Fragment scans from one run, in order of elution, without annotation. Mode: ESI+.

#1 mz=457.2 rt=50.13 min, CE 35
440.0/100,191.0/26,421.9/18,422.5/12,440.8/9,353.1/9,209.3/8,449.2/7,444.4/7,414.2/7

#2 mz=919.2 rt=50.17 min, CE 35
287.1/100,581.1/1

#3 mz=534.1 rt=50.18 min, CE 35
349.0/100,168.9/2,516.5/2,163.0/1,251.1/1,285.2/1,497.4/1,293.1/1

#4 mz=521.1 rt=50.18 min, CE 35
273.1/100,503.1/17,315.1/11,484.9/11,381.1/9,339.1/7,297.1/5,152.9/3,195.0/3,383.1/2

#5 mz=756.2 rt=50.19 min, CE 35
348.9/100,692.1/80,593.3/54,734.2/49,541.0/48,675.5/46,571.2/43,738.3/40,460.7/35,577.9/34

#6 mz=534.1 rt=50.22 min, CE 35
349.0/100,516.0/3,162.9/2,169.0/2,515.1/2,285.1/1,525.0/1,269.1/1

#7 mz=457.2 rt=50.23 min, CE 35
440.1/100,192.0/42,422.1/34,439.4/27,191.0/23,441.1/11,210.0/9,448.9/8,134.0/6,403.9/6

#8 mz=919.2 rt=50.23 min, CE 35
287.1/100

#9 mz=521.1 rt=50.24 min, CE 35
273.0/100,503.0/13,485.0/10,315.1/9,381.1/6,297.1/6,339.1/5,153.0/5,195.0/2,401.1/2

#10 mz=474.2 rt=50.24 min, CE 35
456.1/100,392.7/58,457.3/26,282.0/21,191.2/21,314.1/19,439.3/19,401.3/18,225.9/17,238.1/15

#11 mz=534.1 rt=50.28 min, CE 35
349.0/100,168.9/3,162.9/3,284.9/1,515.9/1,312.9/1

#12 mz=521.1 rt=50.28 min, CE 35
273.0/100,503.1/18,315.1/10,485.1/9,381.1/8,153.0/5,297.0/4,339.2/3,383.1/3,195.0/2

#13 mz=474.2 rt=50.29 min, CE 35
457.3/100,453.2/46,456.5/45,227.1/45,409.1/30,465.2/30,415.2/28,371.4/22,226.4/21,332.1/21

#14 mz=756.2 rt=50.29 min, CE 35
349.0/100,355.2/45,432.3/37,419.1/33,285.3/33,711.1/28,719.6/27,626.4/25,527.1/22,341.0/22

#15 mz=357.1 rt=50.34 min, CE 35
339.3/100,177.0/88,338.7/82,320.8/13,195.0/8,348.1/6,310.8/5,325.1/5,329.2/4,356.8/4

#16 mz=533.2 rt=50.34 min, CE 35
341.2/100,501.3/53,484.0/34,297.0/33,211.0/31,370.6/29,459.8/25,340.4/22,159.0/20,438.4/18

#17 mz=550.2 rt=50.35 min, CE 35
177.0/100,531.1/61,505.3/44,532.3/42,339.0/38,400.2/29,302.2/27,257.0/27,514.7/23,541.3/22

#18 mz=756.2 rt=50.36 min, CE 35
349.0/100,621.2/70,720.5/67,738.4/49,709.7/48,523.2/45,553.8/44,564.9/33,556.5/31,737.3/31

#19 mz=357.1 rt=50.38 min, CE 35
339.0/100,177.0/87,338.4/19,195.1/9,321.1/7,347.9/4,269.0/3,311.3/3,332.6/3,309.1/3

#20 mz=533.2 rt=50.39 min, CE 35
515.1/100,341.0/91,497.2/52,272.5/27,338.0/27,355.2/24,482.7/23,365.4/22,489.2/21,445.6/19

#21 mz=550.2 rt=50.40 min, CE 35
176.9/100,540.7/65,195.0/51,338.8/49,531.2/34,532.3/30,313.2/28,349.0/26,504.8/25,388.1/22

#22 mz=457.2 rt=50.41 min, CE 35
211.1/100,440.9/21,423.3/19,193.1/17,175.0/16,135.1/13,353.3/5,397.1/5,422.6/4,415.0/4

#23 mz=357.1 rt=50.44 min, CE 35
339.1/100,177.0/86,338.3/14,194.9/11,144.9/6,283.1/4,321.0/4,203.1/4,309.1/3,327.2/2

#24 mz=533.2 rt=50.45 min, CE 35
341.1/100,515.0/15,469.4/11,369.5/10,496.3/10,285.1/9,461.3/9,514.3/8,475.3/7,293.2/7

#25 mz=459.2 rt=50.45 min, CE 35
211.1/100,423.1/29,440.8/22,175.0/19,193.1/17,135.0/10,397.2/9,132.9/4,297.3/2,369.1/2

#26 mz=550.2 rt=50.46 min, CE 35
177.0/100,532.3/59,338.8/48,531.1/37,195.0/24,537.6/23,514.3/12,505.2/11,347.2/11,328.1/8

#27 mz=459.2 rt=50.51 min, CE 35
211.0/100,423.1/28,440.9/16,193.1/14,175.1/13,135.0/10,397.1/8,133.0/4,394.5/1

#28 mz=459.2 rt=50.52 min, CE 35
212.1/100,211.1/80,424.0/50,442.0/23,136.1/15,176.2/15,134.9/13,193.1/12,194.0/10,175.2/9

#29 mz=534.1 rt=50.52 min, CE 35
349.0/100,342.1/5,341.1/2,169.0/2,516.4/1,285.1/1,490.4/1

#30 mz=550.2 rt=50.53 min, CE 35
303.0/100,389.0/20,533.1/12,532.2/10,515.1/8,345.2/6,505.3/5,339.8/5,534.2/5,507.1/4

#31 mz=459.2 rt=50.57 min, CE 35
212.1/100,211.0/74,424.2/53,441.9/31,176.1/20,175.1/15,193.2/15,397.8/14,194.0/13,136.0/9

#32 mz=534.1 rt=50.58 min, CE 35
349.0/100,342.2/9,169.0/4,341.1/2,163.0/2,516.1/2,487.6/1,269.2/1,488.3/1

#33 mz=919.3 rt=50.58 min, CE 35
287.0/100

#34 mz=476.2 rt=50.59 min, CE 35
193.1/100,458.5/48,329.0/34,347.2/32,371.0/25,441.3/23,461.7/16,459.6/14,378.2/14,257.3/11

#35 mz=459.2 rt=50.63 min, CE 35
212.1/100,211.0/70,424.0/47,441.9/35,195.1/20,397.9/20,443.1/17,194.1/12,134.8/11,193.0/10

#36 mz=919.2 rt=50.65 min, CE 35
287.1/100

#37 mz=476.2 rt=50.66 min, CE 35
193.1/100,458.5/83,459.2/51,457.7/49,347.1/36,437.2/34,354.6/33,441.0/25,318.9/25,301.0/23

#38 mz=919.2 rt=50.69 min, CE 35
287.0/100,625.2/2,903.6/1

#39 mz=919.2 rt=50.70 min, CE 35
287.0/100,288.1/30,862.4/2

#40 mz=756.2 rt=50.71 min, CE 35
712.3/100,720.0/84,576.1/72,594.2/67,738.0/65,349.1/64,737.1/58,609.3/58,355.1/56,694.2/53

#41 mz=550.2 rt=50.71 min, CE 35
303.1/100,451.3/32,533.2/17,345.1/8,515.2/7,411.2/7,487.2/6,389.2/6,383.1/5,532.5/4

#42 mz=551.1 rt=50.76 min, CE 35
303.1/100,451.2/30,533.0/21,345.1/9,515.1/9,411.2/7,327.2/6,389.2/5,383.1/4,369.2/4

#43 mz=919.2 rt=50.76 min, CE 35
287.1/100,288.1/33

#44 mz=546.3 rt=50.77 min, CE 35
349.0/100,230.9/10,411.0/7,428.9/6,249.0/6,213.1/5,528.1/5,266.9/4,393.1/3,191.0/2

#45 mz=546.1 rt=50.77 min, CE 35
348.9/100,527.1/6,248.8/5,162.9/4,230.8/4,429.0/4,509.2/4,411.2/3,266.6/3,528.2/3

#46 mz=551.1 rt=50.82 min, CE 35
303.1/100,533.0/24,451.3/23,345.1/10,515.0/10,327.1/8,383.0/6,411.2/6,388.9/5,179.1/4

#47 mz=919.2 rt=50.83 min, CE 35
287.0/100,288.1/35,898.7/3,581.1/2,790.0/1

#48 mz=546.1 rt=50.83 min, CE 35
348.9/100,527.1/6,231.1/4,428.6/3,213.0/3,313.4/2,163.0/2,527.9/2,411.3/2,227.2/1

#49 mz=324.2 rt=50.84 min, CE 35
268.1/100,212.1/4,306.2/1

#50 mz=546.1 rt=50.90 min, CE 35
349.0/100,163.0/2,528.1/2,492.5/2,169.0/2,285.2/2,181.0/2,231.0/2,526.9/1

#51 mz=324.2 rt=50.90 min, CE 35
268.1/100,212.0/3,306.2/2

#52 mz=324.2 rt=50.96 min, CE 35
268.1/100,212.1/3,306.1/2

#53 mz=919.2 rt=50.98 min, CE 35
287.0/100,288.0/51,289.1/14,903.4/5,789.8/4,469.4/3,729.1/2,465.3/2,626.5/2,340.0/2

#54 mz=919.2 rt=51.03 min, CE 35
287.0/100

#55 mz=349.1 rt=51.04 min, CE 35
162.9/100,169.0/96,313.1/21,285.1/20,331.1/12,122.9/7,141.0/6,286.8/6,144.9/6,269.0/6

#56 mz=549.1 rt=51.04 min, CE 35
301.1/100,463.0/26,505.1/4,530.6/3,531.3/2

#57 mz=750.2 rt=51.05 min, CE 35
688.9/100,682.9/100,687.0/81,528.1/71,391.1/67,732.2/62,594.9/57,721.4/57,722.8/48,569.1/42

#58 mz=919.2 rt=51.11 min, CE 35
287.0/100,625.2/2,581.4/1,463.3/1

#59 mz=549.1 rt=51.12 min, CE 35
301.1/100,463.0/23,531.1/5,505.1/4,530.5/1

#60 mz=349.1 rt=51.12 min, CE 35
162.9/100,169.0/94,313.0/22,285.1/16,330.9/15,122.9/9,287.1/8,140.8/7,144.9/6,269.1/5

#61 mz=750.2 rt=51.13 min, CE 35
708.7/100,727.0/74,735.4/65,494.6/61,534.5/61,587.2/56,714.0/52,731.3/50,574.4/44,707.8/29

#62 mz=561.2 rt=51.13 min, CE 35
337.2/100,543.1/99,207.1/30,517.4/13,542.3/12,516.1/10,380.5/10,162.1/7,368.9/6,363.0/6

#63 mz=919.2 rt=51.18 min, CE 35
287.0/100

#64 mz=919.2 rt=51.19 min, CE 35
287.1/100,288.1/29,887.3/2

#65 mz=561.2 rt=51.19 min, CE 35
543.1/100,337.2/44,207.0/28,517.2/11,369.0/10,439.3/7,312.2/5,175.1/5,431.8/5,487.6/4

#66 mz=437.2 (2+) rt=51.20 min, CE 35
363.7/100,372.6/67,428.1/47,566.2/16,321.2/15,373.3/10,399.7/10,419.1/9,179.0/6,428.8/5

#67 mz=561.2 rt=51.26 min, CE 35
543.2/100,337.1/22,207.1/17,368.9/4,517.4/3,494.3/3,350.5/2,485.5/2,451.2/2,175.1/2

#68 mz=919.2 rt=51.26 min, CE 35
287.0/100,288.0/19,784.1/1,581.2/1

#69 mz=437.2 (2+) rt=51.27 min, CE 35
363.6/100,428.2/96,372.6/81,364.3/26,566.3/23,399.6/15,582.2/13,321.1/11,390.8/11,419.3/11

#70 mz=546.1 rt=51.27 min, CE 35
349.1/100,528.2/5,527.4/3,168.9/3,414.3/2,242.3/2,162.9/2,471.3/2,365.0/2,523.9/1

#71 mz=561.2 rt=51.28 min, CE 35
544.2/100,208.0/15,337.9/12,517.6/10,424.3/9,433.3/8,321.2/7,518.5/6,475.8/6,207.0/6

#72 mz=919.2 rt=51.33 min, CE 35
287.1/100,288.0/28,581.2/2,786.9/2,631.6/1,421.2/1

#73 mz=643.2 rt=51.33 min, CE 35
625.1/100,599.2/78,390.2/52,464.1/42,417.2/38,576.8/34,472.9/28,439.3/26,622.3/25,607.1/25

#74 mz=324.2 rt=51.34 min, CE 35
268.1/100,212.1/4,306.0/2

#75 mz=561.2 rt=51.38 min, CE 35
544.1/100,207.1/13,208.0/10,545.1/4,399.1/3,471.5/3,537.5/3,242.8/2,344.5/2,279.1/2

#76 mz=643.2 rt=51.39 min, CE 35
625.3/100,566.6/31,592.5/28,496.1/28,469.3/23,297.0/22,395.6/21,607.3/20,462.8/19,624.4/19

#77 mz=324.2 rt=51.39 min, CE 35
268.1/100,212.1/3,306.1/1,203.0/1

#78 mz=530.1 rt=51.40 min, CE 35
333.0/100,499.9/13,513.1/9,512.4/8,470.1/5,521.2/4,290.9/3,168.8/3,495.4/3,468.5/3

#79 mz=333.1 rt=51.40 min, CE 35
169.0/100,147.0/88,211.2/31,210.1/23,315.2/21,269.1/19,287.0/15,270.9/11,122.9/5,119.0/4

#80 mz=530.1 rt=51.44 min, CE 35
333.0/100,512.5/7,465.4/5,269.3/4,453.1/4,459.6/3,168.9/2,511.1/2,368.1/2,470.8/2

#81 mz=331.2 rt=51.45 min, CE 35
210.1/100,314.2/14,285.2/3,313.2/2,286.2/2

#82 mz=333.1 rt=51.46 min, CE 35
168.9/100,146.9/86,211.1/56,210.1/43,315.1/27,269.1/23,286.9/18,271.0/9,297.1/7,122.9/6

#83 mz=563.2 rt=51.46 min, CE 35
545.1/100,207.0/16,208.1/13,543.1/7,514.3/6,500.1/4,209.1/3,175.0/3,445.5/3,315.3/3

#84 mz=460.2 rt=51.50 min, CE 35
219.1/100,195.0/77,406.9/67,261.1/46,303.0/35,425.0/30,442.6/23,285.0/9,191.1/8,167.0/7

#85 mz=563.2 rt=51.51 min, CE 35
545.2/100,207.0/12,208.0/7,209.1/5,543.1/4,519.3/3,544.5/3,449.4/2,177.1/2,370.7/1

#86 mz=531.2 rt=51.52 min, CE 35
334.0/100,333.0/38,512.7/34,513.3/32,273.0/22,495.6/20,347.1/14,436.4/12,471.2/10,485.3/8

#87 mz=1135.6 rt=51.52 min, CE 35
773.4/100,872.3/88,821.2/68,1117.6/57,1002.9/51,1036.6/32,968.9/20,575.1/16

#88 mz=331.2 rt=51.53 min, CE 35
210.1/100,314.2/14,285.2/3,313.3/2,286.3/2,242.0/1

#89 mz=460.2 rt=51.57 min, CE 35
219.0/100,195.1/96,407.0/82,261.1/79,303.1/34,424.8/25,443.0/19,389.1/18,442.3/13,237.0/11

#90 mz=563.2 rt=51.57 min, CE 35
545.1/100,207.0/17,208.0/7,209.0/6,543.2/4,546.3/3,453.0/3,518.8/2,486.6/2,174.7/1

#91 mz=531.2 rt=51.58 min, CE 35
513.0/100,334.0/62,359.5/36,463.3/28,267.2/28,440.5/27,512.0/24,272.8/23,471.2/22,504.0/21

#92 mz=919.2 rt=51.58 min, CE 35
287.0/100,581.1/2,625.1/1

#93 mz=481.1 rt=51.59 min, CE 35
437.1/100,463.2/71,435.2/17,464.2/12,377.4/6,417.3/4,315.2/2,366.5/2,378.2/2,359.3/2

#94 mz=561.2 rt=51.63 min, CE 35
543.1/100,207.0/29,175.0/3,451.2/2

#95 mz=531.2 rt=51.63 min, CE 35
513.1/100,482.9/31,349.3/22,206.8/20,383.0/16,512.3/14,422.5/13,226.1/12,467.2/11,521.8/10

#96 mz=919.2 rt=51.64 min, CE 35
287.0/100,581.2/3

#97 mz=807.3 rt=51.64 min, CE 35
775.2/100,613.2/22,645.2/14,684.1/5,757.3/2,652.3/2,522.0/2,731.4/1,739.4/1,448.3/1

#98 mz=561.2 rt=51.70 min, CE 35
543.1/100,207.1/29,175.0/3,451.2/1

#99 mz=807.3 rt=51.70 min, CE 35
775.2/100,613.2/24,645.2/12,652.3/5,684.2/5,522.3/1

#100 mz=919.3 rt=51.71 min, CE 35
287.1/100,853.5/1

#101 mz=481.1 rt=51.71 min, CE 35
463.3/100,437.1/90,435.2/19,464.3/10,395.1/5,420.6/5,335.3/5,378.4/4,377.3/3,318.5/3

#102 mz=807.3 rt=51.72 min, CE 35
776.3/100,775.2/46,614.2/19,613.2/15,646.1/9,645.1/8,684.4/3,490.3/2,685.3/2,653.3/2

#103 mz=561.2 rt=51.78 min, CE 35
543.1/100,207.0/31,363.0/3,364.1/3,174.9/3

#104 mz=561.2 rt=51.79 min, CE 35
543.0/100,544.2/56,207.0/32,208.1/12,451.0/12,364.0/8,387.2/7,452.3/6,363.0/6,232.9/6

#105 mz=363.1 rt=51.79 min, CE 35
176.9/100,168.9/42,299.1/29,327.0/23,145.0/10,301.0/7,273.0/6,345.0/6,317.1/5,283.0/5

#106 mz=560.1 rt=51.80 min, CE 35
363.1/100,541.0/10,177.0/5,207.0/3,515.4/2,366.9/2,413.1/2,405.1/2,317.3/2,313.1/1

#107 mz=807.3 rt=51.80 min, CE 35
775.3/100,613.3/25,645.2/15,684.2/4,652.3/4,757.3/2,610.2/2

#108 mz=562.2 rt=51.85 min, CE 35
544.1/100,543.1/83,207.1/31,364.0/13,208.1/10,452.1/7,363.1/5,369.1/3,537.7/3,337.1/3

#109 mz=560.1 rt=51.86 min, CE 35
363.0/100,541.1/4,177.0/4,299.1/2,542.2/1,495.9/1,537.3/1,514.3/1,168.9/1,385.1/1

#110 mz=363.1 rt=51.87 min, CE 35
176.9/100,168.9/45,299.2/29,327.1/25,145.0/12,345.0/7,301.0/6,273.0/6,283.1/5,309.1/5

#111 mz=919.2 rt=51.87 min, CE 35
287.0/100,288.1/23,890.6/2,607.3/1

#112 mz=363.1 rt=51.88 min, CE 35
178.0/100,177.0/86,169.0/50,328.1/43,300.1/43,170.0/37,346.0/19,274.1/12,302.0/12,284.1/11

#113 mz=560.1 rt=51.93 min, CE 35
363.0/100,177.1/3,542.0/1,169.0/1

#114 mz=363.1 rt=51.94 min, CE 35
176.9/100,168.9/42,299.0/28,327.0/23,144.9/12,344.9/9,283.1/6,301.0/6,317.0/5,273.1/5

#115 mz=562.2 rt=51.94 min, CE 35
544.2/100,543.1/34,207.0/20,363.2/10,208.0/10,364.2/10,365.0/8,451.2/5,174.9/3,452.0/3

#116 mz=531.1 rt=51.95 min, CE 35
514.2/100,513.5/5,177.0/5,341.1/5,312.4/4,352.1/4,177.9/3,338.1/3,472.2/3,531.5/3

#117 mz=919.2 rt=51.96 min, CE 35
287.0/100,288.0/22,581.3/1

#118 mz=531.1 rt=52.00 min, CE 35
513.2/100,177.0/10,339.2/1,297.1/1,315.2/1

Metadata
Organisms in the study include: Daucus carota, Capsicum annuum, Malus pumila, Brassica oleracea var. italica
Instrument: LTQ-FT (Thermo Fisher Scientific)
Run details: organism: Daucus carota; tissue: root; isolate: KDRI2022_SE62_KP004
Data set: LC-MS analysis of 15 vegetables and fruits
